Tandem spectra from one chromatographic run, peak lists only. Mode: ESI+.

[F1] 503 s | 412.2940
320.2601, 100;
300.2051, 18;
301.2039, 15;
72.0793, 15;
91.0552, 12;
321.2697, 12;
321.2579, 9;
72.0866, 7;
395.2211, 5;
268.2375, 5

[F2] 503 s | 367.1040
327.1671, 100;
327.2035, 25;
98.9827, 10;
258.1079, 9;
243.1371, 6;
245.0853, 6;
223.1187, 5;
326.2516, 5;
281.1452, 5;
255.1256, 5

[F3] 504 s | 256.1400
200.1094, 100;
214.1236, 82;
226.1259, 49;
238.1634, 27;
186.0931, 19;
223.1437, 15;
228.1419, 13;
201.1132, 10;
182.1001, 10;
227.1302, 9

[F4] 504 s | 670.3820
134.0600, 100;
152.0699, 75;
134.0683, 66;
670.3897, 48;
388.2136, 38;
152.0776, 34;
159.1194, 26;
219.1428, 25;
97.0659, 19;
268.1794, 18

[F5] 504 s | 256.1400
214.1239, 100;
200.1077, 71;
226.1243, 40;
200.1183, 18;
186.0961, 15;
238.1588, 12;
238.1679, 11;
238.1512, 11;
223.1372, 10;
242.1147, 8

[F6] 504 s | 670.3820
152.0732, 100;
415.2436, 35;
388.2129, 33;
134.0656, 32;
134.0567, 26;
207.1423, 23;
247.1689, 20;
219.1391, 19;
613.0161, 19;
670.3742, 14

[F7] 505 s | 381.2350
171.0721, 100;
295.1581, 64;
171.0637, 42;
281.1419, 32;
341.2017, 28;
226.1169, 17;
211.1439, 16;
257.2161, 16;
323.1649, 16;
137.0308, 15

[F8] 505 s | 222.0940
207.1057, 100;
208.1104, 20;
194.0956, 12;
192.0894, 5;
206.0955, 5;
204.1054, 4;
92.0522, 4;
85.9463, 4;
207.0193, 4;
95.0611, 3

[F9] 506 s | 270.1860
239.0940, 100;
254.1126, 100;
109.1194, 14;
252.1835, 13;
240.1826, 12;
223.1140, 12;
211.1576, 11;
95.0878, 11;
129.0693, 10;
171.0801, 9

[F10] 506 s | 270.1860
239.0924, 100;
254.1163, 43;
236.1413, 28;
270.1822, 25;
254.1037, 19;
241.2023, 19;
254.1243, 17;
140.0351, 17;
252.1770, 15;
172.1140, 13

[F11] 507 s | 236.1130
221.1223, 100;
207.1047, 19;
208.1135, 18;
222.1219, 15;
222.1115, 12;
206.0999, 12;
195.1210, 8;
91.0570, 6;
179.0938, 6;
207.0885, 5

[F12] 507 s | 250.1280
221.1246, 100;
235.1367, 74;
221.1134, 59;
222.1240, 49;
236.1403, 17;
222.1357, 14;
121.1039, 12;
179.0864, 11;
126.0957, 8;
208.1178, 8

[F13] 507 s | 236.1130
221.1197, 100;
221.1314, 20;
222.1154, 16;
206.0944, 12;
208.1104, 10;
222.1315, 9;
152.0652, 8;
152.1056, 5;
161.1387, 5;
166.1610, 5

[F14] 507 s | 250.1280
221.1220, 100;
235.1324, 26;
222.1296, 25;
235.1448, 22;
220.1166, 9;
222.1202, 8;
223.1338, 8;
107.0858, 7;
248.1505, 7;
101.0177, 6

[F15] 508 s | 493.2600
247.1456, 100;
267.1533, 88;
120.0849, 59;
120.0785, 56;
219.1492, 55;
199.1494, 50;
219.1589, 30;
295.1486, 29;
292.1544, 23;
220.1521, 20

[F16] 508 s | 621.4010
220.1493, 100;
181.0602, 79;
538.4838, 74;
393.1875, 59;
434.1974, 57;
533.3075, 57;
531.2344, 52;
275.1849, 50;
586.1302, 48;
577.3862, 47

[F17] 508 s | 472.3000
187.1403, 100;
419.3081, 91;
400.7277, 78;
370.6587, 76;
431.1875, 76;
454.3031, 76;
212.0297, 75;
208.0871, 71;
208.1298, 65;
315.2095, 62

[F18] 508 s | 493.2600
247.1454, 100;
219.1481, 80;
120.0803, 56;
295.1559, 27;
267.1522, 25;
295.1426, 21;
267.1419, 14;
268.1507, 14;
295.1325, 13;
218.7475, 12

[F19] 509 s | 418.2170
203.1068, 100;
277.1444, 71;
263.1311, 40;
235.1346, 29;
175.1117, 23;
231.1022, 22;
249.1505, 18;
204.1069, 6;
278.1465, 6;
207.1347, 6

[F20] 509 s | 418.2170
203.1079, 100;
277.1440, 66;
263.1263, 40;
235.1333, 34;
231.1048, 28;
175.1113, 16;
249.1487, 15;
204.1118, 15;
281.1854, 14;
278.1457, 13

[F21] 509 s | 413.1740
315.1707, 100;
98.0978, 64;
244.1434, 62;
343.6702, 58;
329.1373, 54;
267.1713, 53;
373.1920, 41;
97.0747, 40;
215.1413, 40;
395.2874, 40

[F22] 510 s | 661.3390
339.2021, 100;
275.2052, 90;
579.8051, 73;
617.0856, 71;
444.6995, 56;
234.1806, 52;
620.3172, 52;
539.1782, 50;
265.1095, 48;
392.2843, 48

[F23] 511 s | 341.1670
203.1093, 100;
175.1111, 66;
147.1172, 19;
119.0876, 17;
204.1092, 15;
147.1252, 11;
157.0970, 8;
91.0604, 8;
185.0954, 6;
135.0853, 6

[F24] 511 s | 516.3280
457.3665, 100;
130.0375, 89;
389.7866, 89;
172.1314, 83;
417.2206, 83;
441.0255, 83;
429.1045, 77;
247.1326, 71;
301.1346, 71;
181.0318, 69

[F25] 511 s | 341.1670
203.1082, 100;
175.1136, 85;
147.1202, 19;
147.1131, 11;
204.1135, 10;
185.0965, 8;
213.0927, 6;
157.1055, 5;
119.0855, 4;
231.1041, 4

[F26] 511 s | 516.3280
516.3330, 100;
277.1656, 34;
302.9685, 29;
89.0643, 28;
296.9802, 23;
337.0968, 23;
475.2487, 23;
337.1902, 20;
425.1976, 20;
205.0939, 18

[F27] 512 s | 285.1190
268.0389, 100;
270.1456, 97;
244.1774, 64;
268.0494, 63;
144.9642, 56;
157.1089, 55;
199.1547, 53;
200.1550, 49;
186.1300, 48;
227.1514, 45

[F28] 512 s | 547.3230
352.0561, 100;
306.1848, 96;
305.1176, 63;
507.5936, 57;
412.2477, 55;
392.7404, 51;
330.1888, 49;
335.2553, 49;
391.3059, 49;
295.2328, 45

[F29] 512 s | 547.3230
193.0975, 100;
507.3306, 90;
113.0989, 89;
215.1421, 69;
465.0746, 65;
512.3068, 58;
515.2803, 47;
496.2578, 46;
451.2387, 44;
229.1483, 38

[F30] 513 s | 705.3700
554.6901, 100;
429.1987, 98;
613.1725, 83;
587.3134, 74;
372.2564, 62;
587.9402, 57;
240.0669, 45;
659.8800, 45;
494.9135, 43;
505.1447, 43

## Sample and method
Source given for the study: cover crops
Preparation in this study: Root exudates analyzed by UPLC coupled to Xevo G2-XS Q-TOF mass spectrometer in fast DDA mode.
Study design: Root exudates of about 19 cover crop species were profiled by untapped LC-MS/MS in data-dependent acquisition mode. Each species has about three replicates, alongside pooled QC and blank samples. The design supports comparing exudate profiles between species.
Material: root exudate
Title: CoverCrop RootExudates LCMS/MS DDA
